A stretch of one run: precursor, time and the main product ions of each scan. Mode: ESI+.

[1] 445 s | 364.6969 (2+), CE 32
(653.3505 14)
(529.3068 10)
(511.2903 9)
(454.2755 16)
(444.2839 16)
(426.2771 16)
(376.1600 27)
(347.1849 30)
(346.6846 29)
(337.6822 15)
(336.9316 11)
(332.6903 15)
(323.6852 12)
(317.2111 13)
(301.1790 8)
(299.2000 19)
(295.1752 23)
(281.1772 11)
(201.1277 11)
(195.0872 42)
(182.0819 18)
(178.0618 21)
(167.0919 16)
(165.0543 10)
(159.1167 16)
(136.0757 100)
(110.0713 93)
(84.0797 10)

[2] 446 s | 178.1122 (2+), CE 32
(178.1136 100)
(170.6008 24)
(170.0974 14)
(164.9855 5)
(163.9769 15)
(161.0125 10)
(159.9801 5)
(146.9745 5)
(145.9675 35)
(144.9591 5)
(132.9797 7)
(132.9592 17)
(132.0811 23)
(127.9569 16)
(123.9453 5)
(118.9425 9)
(105.9356 12)
(104.9642 8)
(102.9705 6)
(102.9482 7)
(99.9348 6)
(90.9478 13)
(88.0216 30)
(85.9636 7)
(84.9598 35)
(83.9302 8)
(72.9373 12)
(71.9290 5)

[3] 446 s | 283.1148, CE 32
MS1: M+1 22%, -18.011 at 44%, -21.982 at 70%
(283.1107 100)
(268.9844 10)
(268.9239 8)
(254.8802 8)
(213.0684 8)

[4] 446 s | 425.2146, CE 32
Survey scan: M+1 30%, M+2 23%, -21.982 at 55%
(425.2137 100)
(129.1021 6)
(110.0721 11)
(84.0808 16)
(84.0445 8)

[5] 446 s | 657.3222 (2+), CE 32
(832.7907 13)
(832.4463 17)
(790.0706 21)
(789.8032 19)
(789.4332 10)
(789.0948 13)
(783.7697 11)
(783.4211 15)
(657.3268 34)
(462.2969 10)
(366.1377 12)
(274.0922 16)
(243.1353 20)
(229.1179 13)
(207.1137 11)
(204.0865 25)
(201.1237 66)
(197.1295 15)
(168.0661 17)
(138.0545 39)
(136.0753 20)
(132.1021 23)
(130.0502 10)
(129.1020 46)
(121.0845 25)
(120.0808 96)
(110.0714 100)
(101.0714 31)

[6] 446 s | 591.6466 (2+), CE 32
(802.4144 9)
(664.1358 9)
(663.9263 11)
(660.5283 8)
(582.2908 10)
(446.3002 14)
(231.0965 8)
(226.1183 10)
(213.1583 10)
(213.0865 11)
(195.0830 11)
(185.1651 30)
(156.0783 9)
(147.0757 11)
(140.0703 8)
(136.0760 46)
(130.0497 9)
(129.1025 69)
(129.0674 9)
(120.0807 34)
(111.0746 10)
(110.0717 100)
(102.0548 24)
(101.0709 24)
(87.1002 8)
(86.0964 98)
(84.0810 44)
(84.0445 52)

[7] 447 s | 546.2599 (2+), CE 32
(826.3840 12)
(825.3843 35)
(797.3954 12)
(712.3455 8)
(711.8587 13)
(711.3626 19)
(661.8165 6)
(616.2486 7)
(615.2476 41)
(587.2559 7)
(537.2539 11)
(501.2061 12)
(460.2836 6)
(413.1941 8)
(404.6859 6)
(399.6995 10)
(399.1980 35)
(390.6847 6)
(356.6551 11)
(267.1342 29)
(249.1224 11)
(186.1238 21)
(120.0813 100)
(115.0866 6)
(110.0714 10)
(102.0554 6)
(88.0396 7)
(86.0966 6)

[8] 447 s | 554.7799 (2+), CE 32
(751.4015 14)
(638.3170 24)
(540.2408 7)
(539.2483 29)
(471.2408 15)
(407.1922 15)
(376.1844 24)
(359.1611 9)
(358.1617 52)
(261.1548 11)
(245.0769 100)
(244.1292 39)
(227.1755 11)
(226.1184 23)
(217.0820 56)
(199.1809 9)
(199.0706 10)
(198.1239 12)
(181.0613 16)
(136.0757 21)
(133.0606 11)
(129.1023 62)
(120.0806 15)
(110.0714 19)
(102.0549 9)
(86.0965 46)
(84.0808 21)
(84.0448 13)

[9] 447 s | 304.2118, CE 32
(304.2148 100)
(289.9197 16)
(220.8836 36)
(218.8668 54)
(85.0288 83)

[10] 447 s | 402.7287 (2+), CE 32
(639.3575 3)
(529.3079 7)
(511.2909 7)
(483.2925 4)
(470.2335 3)
(445.2916 4)
(444.2851 11)
(426.2718 9)
(402.7301 100)
(394.2263 5)
(393.7242 14)
(385.2121 5)
(370.7294 3)
(317.2104 6)
(299.1969 6)
(276.1554 6)
(195.0879 14)
(178.0610 4)
(167.0909 7)
(148.0599 9)
(147.1137 3)
(130.0862 3)
(130.0502 8)
(129.1031 17)
(110.0711 12)
(102.0550 15)
(84.0808 37)
(84.0443 16)

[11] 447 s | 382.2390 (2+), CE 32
(411.2440 8)
(394.0809 5)
(382.2423 100)
(373.2347 16)
(332.7053 16)
(323.7013 13)
(305.6881 6)
(302.7659 6)
(274.1855 8)
(242.3876 5)
(206.1250 10)
(175.1183 5)
(124.9629 4)
(112.0873 4)
(110.0713 20)
(86.5436 4)
(86.0959 7)
(72.0810 7)

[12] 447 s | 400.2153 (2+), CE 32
(444.2846 15)
(430.1740 40)
(400.2144 59)
(391.7167 30)
(391.2090 74)
(382.7085 21)
(382.2040 17)
(373.6949 27)
(364.6943 15)
(362.8120 15)
(350.6898 26)
(317.2173 23)
(302.7959 15)
(300.6758 14)
(299.2035 21)
(283.7798 13)
(268.6638 16)
(249.0988 60)
(221.1045 42)
(182.0833 15)
(176.0824 18)
(136.0757 100)
(110.0713 71)
(101.0712 15)
(89.0258 13)
(84.0444 81)
(70.2459 12)
(70.0652 25)

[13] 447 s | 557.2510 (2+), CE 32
(557.2579 100)
(551.2814 4)
(550.9387 7)
(549.2668 3)
(548.2507 3)
(509.2355 4)
(507.2340 3)
(506.7268 6)
(499.7395 6)
(462.2940 4)
(446.2944 3)
(241.1864 3)
(241.0818 3)
(201.1234 5)
(195.0838 6)
(178.1279 3)
(136.0761 27)
(130.0862 3)
(129.1030 28)
(129.0672 4)
(120.0807 9)
(110.0717 26)
(106.0497 4)
(102.0547 4)
(101.0709 4)
(86.0963 25)
(84.0811 22)
(84.0446 24)

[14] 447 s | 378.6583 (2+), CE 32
(480.7431 33)
(378.6609 100)
(357.1454 35)
(356.6439 79)
(300.1011 56)
(201.7555 38)
(110.0713 29)
(86.0961 99)
(74.0593 34)
(71.9464 28)

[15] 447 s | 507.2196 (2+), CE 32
(914.3817 10)
(489.2775 76)
(488.2766 73)
(463.3328 17)
(445.2925 15)
(444.2884 19)
(443.2677 14)
(442.2767 11)
(426.2777 9)
(425.2527 9)
(253.0919 12)
(201.1257 16)
(175.1181 13)
(164.0813 10)
(158.0928 9)
(157.0799 8)
(156.0770 83)
(138.1028 12)
(129.1032 17)
(122.0726 8)
(112.0872 9)
(110.0717 100)
(95.0599 12)
(88.0400 9)
(86.0963 32)
(84.0807 12)
(84.0442 20)
(72.0812 53)

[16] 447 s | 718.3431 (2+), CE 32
(995.5085 19)
(700.3416 21)
(613.3506 20)
(612.3375 30)
(587.2751 36)
(499.2648 22)
(489.2558 46)
(474.1872 45)
(358.1575 41)
(293.1162 39)
(245.1873 36)
(245.0750 66)
(244.0934 53)
(230.1130 78)
(217.0817 50)
(199.0724 19)
(195.0778 40)
(185.1662 22)
(182.0820 27)
(136.0761 49)
(133.0609 23)
(130.0501 22)
(129.1022 42)
(120.0809 27)
(119.0820 66)
(110.0714 100)
(102.0549 29)
(101.0710 49)

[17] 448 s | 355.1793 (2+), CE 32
(455.2240 30)
(421.1321 12)
(342.0333 12)
(340.6386 13)
(323.2200 14)
(269.1623 15)
(227.1402 67)
(216.2475 13)
(209.1287 15)
(206.9667 11)
(203.8698 13)
(195.0862 24)
(156.0765 100)
(136.0751 35)
(116.7880 13)
(114.0554 15)
(112.1127 27)
(110.0719 96)
(86.0962 47)
(59.7568 12)
(55.1461 12)
(54.3201 10)

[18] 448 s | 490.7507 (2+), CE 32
(874.0620 11)
(577.9893 14)
(577.6432 12)
(577.3273 19)
(577.0021 17)
(538.9733 14)
(482.2375 13)
(462.2940 17)
(446.3007 13)
(444.2826 13)
(201.1231 78)
(156.0774 38)
(141.1037 13)
(136.0764 25)
(133.0612 19)
(129.1023 56)
(110.0716 100)
(101.0708 15)
(95.2840 12)
(88.0395 28)
(87.1008 10)
(86.0966 85)
(84.0813 48)
(84.0446 48)
(70.0650 15)
(70.0291 14)

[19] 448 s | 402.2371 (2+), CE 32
(444.2831 59)
(393.7241 29)
(219.8622 28)
(195.0878 33)
(130.0864 33)
(129.1010 36)
(110.0713 63)
(96.5021 27)
(88.8660 24)
(84.0808 100)
(84.0446 42)

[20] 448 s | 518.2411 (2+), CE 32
(833.4134 36)
(831.3918 18)
(733.3692 31)
(732.3672 100)
(604.3238 17)
(603.3250 73)
(518.2422 73)
(509.7359 19)
(509.2349 44)
(500.2283 17)
(474.2837 30)
(457.2059 19)
(304.1089 28)
(269.1254 20)
(241.0804 18)
(205.0971 59)
(203.0660 67)
(200.0554 29)
(189.0875 17)
(188.0706 90)
(171.0765 32)
(159.0919 28)
(112.0874 25)
(105.0660 42)
(102.0548 19)
(86.0963 33)
(84.0445 27)
(74.0601 26)

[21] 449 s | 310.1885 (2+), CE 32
(489.2806 6)
(488.2759 19)
(471.2665 9)
(470.2660 29)
(442.2707 6)
(424.2583 10)
(333.2049 7)
(316.2000 7)
(315.1965 29)
(312.1674 8)
(301.1804 14)
(297.1856 19)
(292.6796 11)
(292.1782 42)
(286.6759 8)
(283.1714 6)
(270.1640 5)
(269.1606 45)
(251.1490 16)
(237.1317 5)
(213.0927 4)
(201.1272 5)
(185.0943 5)
(166.0616 6)
(156.0770 99)
(110.0713 51)
(86.0965 100)
(72.0807 8)

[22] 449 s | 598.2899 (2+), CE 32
(1032.5322 6)
(726.3837 9)
(726.0559 9)
(689.0248 23)
(688.6873 45)
(688.3543 46)
(688.0175 14)
(687.6865 7)
(653.6763 9)
(653.3510 11)
(537.2763 6)
(462.2987 12)
(310.2139 7)
(252.1074 9)
(215.1393 16)
(197.1300 17)
(187.1445 34)
(182.0809 10)
(165.0550 8)
(157.0983 6)
(142.1229 9)
(136.0758 23)
(129.1022 31)
(110.0714 73)
(101.0715 14)
(86.0965 100)
(84.0807 19)
(84.0446 26)

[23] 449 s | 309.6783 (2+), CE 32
(488.2745 20)
(470.2641 32)
(460.2779 4)
(442.2746 10)
(424.2625 10)
(333.2068 8)
(315.1954 32)
(301.1842 14)
(297.1843 23)
(292.1776 45)
(283.1720 8)
(269.1602 40)
(262.8943 5)
(251.1494 16)
(208.8835 6)
(201.1269 7)
(185.0971 4)
(166.0615 5)
(156.0769 100)
(131.0853 4)
(110.0714 47)
(86.0964 83)
(72.0806 5)

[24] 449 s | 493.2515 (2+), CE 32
(746.3649 13)
(532.2844 15)
(489.6191 11)
(489.2399 11)
(488.0299 10)
(478.5587 11)
(430.6592 9)
(430.1575 24)
(365.6414 17)
(329.6484 17)
(302.8044 11)
(240.1338 9)
(233.1637 14)
(212.1400 12)
(201.1223 20)
(156.0776 17)
(136.0755 58)
(133.0604 13)
(129.1023 61)
(120.0811 33)
(110.0714 70)
(101.0711 12)
(87.0554 20)
(86.0963 100)
(84.0811 48)
(84.0445 27)
(72.0807 41)
(70.0650 10)

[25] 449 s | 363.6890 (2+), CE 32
(531.2872 51)
(370.7032 27)
(370.1946 66)
(354.6983 15)
(351.8576 30)
(335.1697 15)
(334.6745 40)
(317.1595 18)
(315.1965 26)
(297.1829 34)
(229.3133 13)
(209.1037 35)
(201.1298 19)
(195.0861 13)
(175.1190 21)
(130.0653 22)
(110.0716 100)
(86.0966 16)
(85.7092 11)
(61.2435 13)

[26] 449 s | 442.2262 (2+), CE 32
(702.3615 11)
(651.3474 5)
(633.3287 7)
(533.2360 8)
(460.2870 5)
(433.2219 8)
(425.2473 4)
(424.2187 17)
(419.7285 5)
(419.2220 18)
(410.2198 5)
(400.1981 7)
(333.2028 6)
(315.1977 15)
(301.1293 22)
(297.1831 7)
(284.1080 5)
(273.1353 5)
(233.1119 5)
(209.1376 5)
(166.0627 4)
(136.0758 100)
(134.0450 18)
(119.0496 8)
(110.0716 26)
(91.0544 6)
(88.0394 8)
(72.0809 25)

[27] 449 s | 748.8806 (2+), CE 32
(979.4532 6)
(927.1354 8)
(800.9221 7)
(800.4186 9)
(797.3840 6)
(744.3684 10)
(735.3992 6)
(731.3486 6)
(695.5967 6)
(694.8540 8)
(509.2876 8)
(463.3016 8)
(249.0963 6)
(245.0780 6)
(240.1347 6)
(226.1184 8)
(215.1399 6)
(201.1240 6)
(195.0838 8)
(185.1650 9)
(147.0770 10)
(141.1024 6)
(138.0555 10)
(136.0756 26)
(130.0505 7)
(129.1024 45)
(120.0814 30)
(110.0714 100)

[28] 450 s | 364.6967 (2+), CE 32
(532.2921 17)
(531.2912 32)
(484.3228 17)
(418.2077 24)
(370.6957 25)
(370.1990 59)
(351.8629 20)
(347.1849 81)
(336.9279 25)
(334.6787 42)
(325.9000 14)
(316.2060 14)
(315.1955 37)
(305.1409 19)
(297.1848 31)
(278.1402 14)
(209.1039 57)
(192.0769 21)
(181.1058 30)
(175.1199 21)
(133.0618 27)
(129.0685 14)
(110.0715 100)
(86.0963 28)
(84.0444 27)
(72.0807 14)
(70.0653 23)
(70.0280 16)

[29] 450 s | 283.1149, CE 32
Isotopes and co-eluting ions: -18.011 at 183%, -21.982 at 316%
(283.1157 100)
(268.9819 41)
(268.9257 31)
(156.0761 33)
(110.0723 32)

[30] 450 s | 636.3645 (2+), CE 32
(1116.5331 8)
(800.0596 6)
(794.3906 6)
(776.7045 8)
(776.3729 12)
(770.7030 6)
(770.3710 7)
(761.3683 6)
(655.8131 7)
(627.3027 8)
(226.1177 6)
(218.1148 7)
(195.0840 9)
(189.0867 6)
(185.1648 10)
(171.0764 8)
(159.1170 7)
(159.0880 6)
(147.0767 94)
(145.0610 7)
(136.0756 8)
(130.0499 100)
(129.1023 17)
(129.0674 8)
(120.0809 10)
(110.0715 69)
(102.0552 20)
(101.0711 24)

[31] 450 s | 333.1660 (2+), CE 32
(438.2161 12)
(437.2145 57)
(315.6474 10)
(315.1955 16)
(297.1833 7)
(281.1505 4)
(280.6467 12)
(254.1494 7)
(229.1200 5)
(202.1268 6)
(201.1236 100)
(184.0997 4)
(183.1139 11)
(169.0604 4)
(157.0787 5)
(156.1017 7)
(156.0770 86)
(141.1028 11)
(141.0658 8)
(113.0713 4)
(110.0714 47)
(88.0394 16)
(86.0965 37)

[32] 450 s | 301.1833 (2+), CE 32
(488.2783 16)
(471.2761 9)
(470.2664 37)
(442.2747 6)
(426.9432 6)
(424.2624 12)
(316.2025 7)
(315.1954 19)
(302.7697 8)
(297.1846 15)
(292.6826 15)
(292.1790 47)
(283.1722 8)
(283.0462 7)
(269.1610 42)
(251.1512 15)
(216.0611 7)
(201.1284 7)
(185.0969 6)
(156.0771 83)
(110.0717 56)
(87.1006 5)
(86.0964 100)
(85.3586 6)
(81.0703 6)
(64.9528 5)
(59.4302 6)

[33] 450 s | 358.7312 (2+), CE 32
(503.3195 6)
(502.3253 29)
(484.3093 8)
(373.2799 4)
(260.1965 16)
(243.1332 13)
(215.1394 33)
(197.1289 6)
(188.1472 8)
(187.1443 100)
(169.1326 5)
(147.1126 24)
(143.1180 6)
(142.1230 6)
(130.0860 12)
(130.0659 4)
(129.1024 18)
(110.0708 7)
(101.0707 14)
(86.0965 42)
(84.0809 11)
(84.0444 12)
(74.0602 16)
(60.0447 5)
(56.0498 5)

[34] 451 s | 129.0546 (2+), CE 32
(133.0254 11)
(127.0348 21)
(115.0147 100)
(113.0189 20)
(112.1126 22)
(97.0038 5)
(96.9381 5)
(84.0809 14)
(84.0445 30)

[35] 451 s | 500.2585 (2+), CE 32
(869.4294 12)
(761.3867 23)
(760.3846 82)
(662.3143 12)
(661.3153 48)
(573.7711 10)
(532.2736 35)
(470.2240 11)
(251.1412 13)
(241.1311 13)
(240.1344 60)
(239.1515 10)
(229.1192 14)
(213.1228 12)
(212.1397 100)
(201.1233 25)
(195.1134 15)
(152.0711 12)
(141.0653 11)
(120.0807 16)
(114.0551 14)
(113.0711 33)
(112.0867 10)
(110.0714 26)
(88.0396 17)
(84.0806 10)
(72.0809 97)
(70.0654 24)

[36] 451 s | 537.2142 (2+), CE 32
(808.7698 6)
(772.0853 6)
(771.7520 6)
(771.4445 7)
(766.0839 8)
(765.7659 6)
(760.0794 7)
(515.6921 7)
(515.2001 12)
(460.2822 21)
(414.1788 6)
(243.1346 11)
(229.1173 8)
(201.1238 74)
(197.1299 12)
(159.0932 10)
(156.1020 6)
(132.1020 20)
(129.1022 28)
(129.0656 8)
(120.0801 11)
(110.0714 44)
(101.0710 24)
(88.0393 14)
(87.0550 6)
(86.0965 75)
(84.0803 17)
(84.0445 100)

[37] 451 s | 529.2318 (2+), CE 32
(833.4056 7)
(630.0292 5)
(629.6908 7)
(629.3547 8)
(629.0161 9)
(624.0179 7)
(623.7001 10)
(623.3591 14)
(529.2330 100)
(525.2806 5)
(524.7928 5)
(460.2713 5)
(436.1912 13)
(428.7096 5)
(428.2002 7)
(302.7859 6)
(202.1252 4)
(201.1238 33)
(141.1046 5)
(136.0766 15)
(129.1030 15)
(120.0816 7)
(112.0882 4)
(110.0712 28)
(88.0398 6)
(86.0965 31)
(84.0810 20)
(84.0447 16)

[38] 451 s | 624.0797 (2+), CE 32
(744.3839 6)
(701.3629 9)
(694.8546 6)
(678.3490 6)
(621.3159 9)
(608.7737 7)
(605.3186 7)
(604.8243 16)
(460.2741 6)
(379.2066 8)
(249.1001 7)
(235.1501 11)
(226.1216 9)
(209.0923 7)
(208.1072 7)
(195.0855 19)
(185.1646 10)
(147.0768 8)
(137.0787 6)
(136.0757 77)
(129.1023 66)
(129.0662 6)
(121.0841 7)
(120.0809 100)
(110.0714 97)
(102.0551 20)
(101.0711 19)
(86.0965 96)

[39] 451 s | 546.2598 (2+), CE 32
(825.3900 34)
(712.8602 14)
(712.3646 28)
(711.8643 28)
(711.3527 23)
(702.8534 29)
(702.3564 35)
(653.3210 15)
(652.8163 12)
(615.2485 27)
(528.2618 19)
(442.2714 15)
(399.7001 15)
(399.2018 47)
(267.1358 28)
(249.1226 12)
(214.1164 20)
(201.1231 15)
(186.1239 83)
(169.0971 21)
(141.1024 26)
(127.0874 19)
(120.0815 100)
(110.0717 45)
(88.0394 17)
(87.0554 18)
(86.0965 22)
(84.0445 13)

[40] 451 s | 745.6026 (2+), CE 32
(919.1226 8)
(918.7739 11)
(918.4875 10)
(875.7624 10)
(801.4221 8)
(800.9165 7)
(761.0546 5)
(736.8683 5)
(736.3745 5)
(727.3578 5)
(695.3398 5)
(694.8503 8)
(657.0708 7)
(439.2277 10)
(411.2322 6)
(266.1241 8)
(251.1521 5)
(249.0987 8)
(245.0748 6)
(226.1188 7)
(209.0952 6)
(200.1387 8)
(185.1648 8)
(141.1032 6)
(136.0756 27)
(129.1023 31)
(120.0812 18)
(110.0715 100)

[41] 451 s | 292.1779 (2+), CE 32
(281.2285 9)
(277.9239 10)
(274.1873 100)
(274.1198 10)
(274.0913 10)
(261.8926 12)
(256.1784 32)
(246.1958 9)
(238.1671 19)
(234.1579 30)
(232.1826 10)
(219.8707 12)
(216.1458 10)
(214.1711 9)
(172.1203 15)
(156.0795 10)
(146.1050 12)
(145.1024 9)
(132.0890 15)
(131.0865 14)
(111.0811 10)
(110.0714 11)
(95.0861 11)
(87.8072 7)
(80.0443 7)

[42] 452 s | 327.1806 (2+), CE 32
(470.2684 18)
(318.1755 9)
(315.1973 24)
(309.6718 13)
(309.1660 21)
(303.1454 32)
(297.1846 17)
(291.1954 35)
(285.1362 14)
(273.1846 60)
(255.1743 25)
(237.1622 14)
(233.1540 16)
(197.1325 9)
(171.1159 10)
(159.1164 9)
(156.0768 74)
(145.1008 15)
(131.0856 14)
(120.0808 100)
(119.0859 8)
(111.0805 9)
(110.0714 36)
(107.0858 16)
(95.0852 8)
(93.0698 8)
(85.0649 14)
(81.0697 8)

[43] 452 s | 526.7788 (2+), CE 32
(648.0384 5)
(610.0162 6)
(609.6899 6)
(609.3550 5)
(571.9915 5)
(526.7808 100)
(518.2754 27)
(517.7747 47)
(509.2614 8)
(508.2326 25)
(460.2819 7)
(446.3033 21)
(321.1783 5)
(201.1233 15)
(196.0913 7)
(195.0873 12)
(156.0764 8)
(147.1139 6)
(136.0757 38)
(130.0865 9)
(129.1023 32)
(120.0810 5)
(111.0748 7)
(110.0715 56)
(102.0548 9)
(86.0966 22)
(84.0809 53)
(84.0444 20)

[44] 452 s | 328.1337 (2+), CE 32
(542.1780 15)
(471.2629 13)
(425.2642 16)
(412.1737 24)
(328.1360 100)
(316.1989 18)
(310.2125 18)
(309.6720 16)
(303.1500 23)
(298.1923 11)
(292.1989 58)
(285.1326 13)
(274.1876 96)
(256.1792 35)
(238.1711 21)
(234.1594 24)
(198.1394 15)
(188.1513 13)
(156.0766 50)
(121.0844 28)
(120.0809 91)
(110.0716 36)
(101.0715 13)
(98.9848 12)
(86.0969 73)
(85.0287 16)
(84.0443 24)
(72.3024 12)

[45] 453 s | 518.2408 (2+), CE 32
(833.3945 13)
(732.3606 34)
(718.2598 9)
(604.3229 9)
(603.3171 27)
(577.2739 9)
(509.2288 9)
(496.2711 10)
(205.0962 19)
(203.0653 17)
(195.0873 15)
(188.0706 29)
(171.0768 9)
(157.0610 10)
(136.0760 48)
(129.1027 48)
(129.0670 9)
(120.0806 49)
(110.0715 94)
(105.0664 9)
(102.0546 15)
(101.0705 16)
(87.0552 10)
(86.0965 100)
(84.0807 51)
(84.0443 44)
(74.0602 13)
(72.0810 36)

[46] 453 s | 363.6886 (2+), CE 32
(509.2736 13)
(484.3225 27)
(385.2545 12)
(376.1601 66)
(345.6778 40)
(341.1223 18)
(337.1733 17)
(336.6717 46)
(297.1855 19)
(244.0923 14)
(195.0874 100)
(182.0802 27)
(178.0625 33)
(167.0926 40)
(165.0534 23)
(150.0664 12)
(145.1008 11)
(136.0758 65)
(133.0617 23)
(129.0682 11)
(122.0716 16)
(116.0708 29)
(110.0716 67)
(107.0855 13)
(93.0696 10)
(70.0652 15)
(70.0288 11)
(55.0547 14)

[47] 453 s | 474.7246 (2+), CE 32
(733.3676 19)
(732.3678 70)
(714.3699 12)
(604.3286 13)
(603.3241 57)
(465.7207 19)
(269.1255 12)
(241.0811 13)
(217.0818 38)
(205.0973 33)
(199.0711 32)
(189.0873 98)
(188.0708 67)
(171.0773 17)
(159.0923 22)
(144.0655 100)
(129.1018 11)
(129.0664 17)
(126.0551 25)
(115.0864 11)
(112.0871 17)
(102.0552 25)
(88.0393 24)
(86.0965 18)
(84.0810 21)
(84.0445 28)
(74.0601 18)
(70.0653 18)

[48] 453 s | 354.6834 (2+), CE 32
(509.2826 10)
(491.2622 10)
(376.1605 54)
(346.1817 9)
(345.6800 22)
(341.1263 16)
(337.1721 12)
(336.6752 35)
(319.1385 9)
(297.1851 28)
(196.0946 8)
(195.0875 100)
(189.0922 9)
(182.0805 25)
(178.0615 34)
(167.0923 32)
(165.0557 17)
(156.0779 9)
(150.0664 12)
(145.1010 11)
(136.0759 66)
(122.0714 22)
(110.0715 73)
(107.0860 9)
(95.0853 12)
(91.0547 10)
(81.0698 9)
(55.0545 8)

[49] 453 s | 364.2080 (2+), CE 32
(484.3236 38)
(385.2512 20)
(376.1614 52)
(345.6767 28)
(341.1269 13)
(337.1765 16)
(336.6727 33)
(297.1857 28)
(279.1771 13)
(244.0945 22)
(239.1503 16)
(195.0874 100)
(182.0808 22)
(178.0613 34)
(167.0929 36)
(165.0551 21)
(150.0665 13)
(136.0758 72)
(133.0609 49)
(129.0677 15)
(122.0712 19)
(116.0708 55)
(110.0712 68)
(107.0858 15)
(86.0967 11)
(70.0653 20)
(70.0288 21)
(55.0547 13)

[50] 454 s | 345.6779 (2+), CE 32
(491.2660 12)
(376.1608 46)
(341.1302 17)
(336.6736 16)
(329.1451 9)
(319.1440 12)
(297.1913 13)
(221.1069 8)
(213.1325 9)
(195.0871 100)
(182.0843 23)
(178.0610 39)
(169.1051 9)
(167.0923 37)
(165.0578 19)
(150.0684 10)
(143.0878 9)
(136.0764 70)
(131.0878 11)
(122.0736 23)
(119.0505 10)
(110.0713 68)
(107.0874 11)
(105.0709 11)
(95.0865 14)
(93.0709 11)
(84.0819 10)
(84.0449 9)

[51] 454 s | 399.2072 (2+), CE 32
(696.8105 23)
(430.1723 63)
(399.2019 100)
(390.2119 24)
(389.7112 21)
(381.1265 41)
(297.1935 33)
(249.1005 76)
(221.1039 61)
(217.0651 53)
(195.0853 20)
(140.7788 20)
(116.0712 24)
(110.0712 67)
(86.0973 21)
(80.7582 17)
(75.9157 19)
(74.0061 25)
(70.0652 26)

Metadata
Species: Homo sapiens
Mass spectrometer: Thermo Q Exactive HF-X Orbitrap
Study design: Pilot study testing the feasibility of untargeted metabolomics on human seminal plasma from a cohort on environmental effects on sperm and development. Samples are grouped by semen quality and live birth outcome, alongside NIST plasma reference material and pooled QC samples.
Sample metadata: birth outcome: Live birth; clinical group: normal semen quality; material: seminal plasma; chromatography: Reversed phase; Acquity UPLC HSS T3 C18 (100 x 2.1mm, 1.8um)
Study: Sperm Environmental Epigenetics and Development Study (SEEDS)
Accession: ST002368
